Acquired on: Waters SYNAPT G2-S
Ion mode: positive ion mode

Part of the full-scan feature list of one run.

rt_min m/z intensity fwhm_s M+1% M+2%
13.09 617.507 2.2e3 5 - -
13.09 593.367 2.0e3 4 - -
13.09 724.510 1.9e3 11 - -
13.09 788.559 1.9e3 18 - -
13.09 465.233 1.8e3 50 - -
13.09 778.531 1.4e3 16 - -
13.09 467.372 1.4e3 19 - -
13.09 638.404 1.2e3 6 - -
13.09 693.482 1.1e3 26 - -
13.09 312.362 1.1e3 20 - -
13.09 376.317 1.0e3 7 - -
13.09 768.567 1.0e3 7 - -
13.11 543.361 4.9e3 8 - -
13.11 617.514 2.6e3 15 - -
13.11 451.268 2.4e3 13 - -
13.11 488.309 2.4e3 5 - -
13.11 412.293 1.8e3 11 - -
13.11 718.589 1.8e3 19 - -
13.11 505.347 1.7e3 8 - -
13.11 647.392 1.7e3 6 - -
13.11 774.540 1.7e3 21 - -
13.11 323.158 1.5e3 68 - -
13.11 621.382 1.3e3 8 - -
13.11 843.393 1.2e3 10 - -
13.11 524.473 1.1e3 13 - -
13.13 819.412 4.5e3 7 63 -
13.13 691.493 4.4e3 18 - -
13.13 467.309 3.1e3 6 - -
13.13 471.341 2.7e3 30 - -
13.13 299.110 2.2e3 47 - -
13.13 835.387 2.1e3 4 - -
13.13 613.181 2.1e3 25 - -
13.13 753.443 1.4e3 8 - -
13.13 856.575 1.2e3 17 - -
13.13 309.279 1.2e3 40 - -
13.13 481.297 1.2e3 13 - -
13.13 383.329 1.0e3 7 - -
13.13 411.172 9.9e2 7 - -
13.14 425.108 6.7e3 5 - -
13.14 381.274 6.5e3 12 27 -
